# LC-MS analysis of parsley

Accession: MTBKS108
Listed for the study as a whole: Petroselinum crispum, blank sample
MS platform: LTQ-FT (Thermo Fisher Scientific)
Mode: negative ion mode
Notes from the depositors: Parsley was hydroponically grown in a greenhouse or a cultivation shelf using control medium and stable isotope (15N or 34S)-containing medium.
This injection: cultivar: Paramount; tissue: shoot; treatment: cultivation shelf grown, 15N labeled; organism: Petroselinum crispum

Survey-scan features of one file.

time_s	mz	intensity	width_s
693	1022.584	3.5e4	13
693	519.590	3.4e4	52
693	952.599	3.4e4	13
693	450.508	3.4e4	44
693	518.093	3.3e4	42
693	518.817	3.2e4	11
693	613.696	3.1e4	46
693	516.232	3.0e4	40
693	483.726	2.9e4	50
693	563.545	2.6e4	48
693	957.131	2.5e4	50
693	517.471	2.4e4	44
693	481.996	2.4e4	38
693	516.851	2.3e4	44
693	450.791	2.2e4	42
693	918.604	2.0e4	8
695	1138.496	9.7e4	13
695	843.105	9.5e4	50
695	842.674	8.2e4	11
695	768.701	8.0e4	15
695	888.607	7.3e4	15
695	212.921	7.2e4	15
695	804.645	6.8e4	13
695	590.790	6.6e4	13
695	674.751	6.5e4	11
695	1122.373	6.4e4	35
695	720.684	6.2e4	13
695	636.724	5.9e4	15
695	1222.457	5.9e4	13
695	675.706	5.9e4	8
695	972.570	5.8e4	11
695	854.662	5.7e4	17
695	1010.596	5.6e4	11
695	1056.532	5.5e4	15
695	758.671	5.4e4	13
695	926.634	5.1e4	11
695	615.799	4.5e4	46
695	1220.458	4.5e4	15
695	674.706	4.5e4	8
695	506.829	4.5e4	13
695	676.706	4.4e4	8
695	517.968	4.1e4	44
695	610.569	4.1e4	44
695	928.633	4.0e4	11
695	760.711	3.9e4	8
695	927.591	3.9e4	11
695	671.967	3.7e4	46
695	686.738	3.3e4	15
695	844.672	3.1e4	8
695	676.749	3.0e4	11
695	1012.593	2.9e4	8
695	502.522	2.8e4	34
695	592.788	2.8e4	9
695	515.861	2.6e4	21
695	518.716	2.5e4	50
695	1129.426	2.5e4	48
695	960.969	2.5e4	44
695	611.955	2.4e4	35
695	565.614	2.2e4	44
697	891.678	2.5e4	11
697	837.215	2.4e4	44
697	560.907	2.3e4	13
697	502.531	2.2e4	21
699	608.800	5.7e4	9
699	524.839	4.6e4	11
699	309.023	3.4e4	17
699	552.773	3.2e4	11
702	392.984	5.1e4	15
704	225.062	4.4e4	13
704	482.901	4.2e4	6
704	314.978	3.5e4	8
704	471.075	2.5e4	8
706	417.036	4.0e4	8
706	231.017	2.2e4	8
708	327.119	9.5e4	8
708	333.075	6.9e4	8
708	519.094	5.0e4	8
708	573.134	2.4e4	6
710	489.172	5.3e4	10
710	417.151	4.3e4	10
710	295.119	3.1e4	8
710	331.119	2.9e4	6
712	399.216	2.2e4	8
716	447.198	3.8e4	8
716	399.203	2.9e4	12
716	147.042	2.7e4	6
716	435.135	2.3e4	12
716	331.106	2.3e4	14
718	195.050	8.3e4	12
718	349.116	4.3e4	10
718	614.198	2.6e4	8
718	552.780	2.2e4	14
718	245.020	2.1e4	12
720	225.061	9.1e4	14
720	195.050	8.6e4	26
720	417.138	7.2e4	12
720	585.195	3.0e4	10
720	447.093	2.9e4	10
720	398.192	2.7e4	12
720	651.337	2.6e4	8
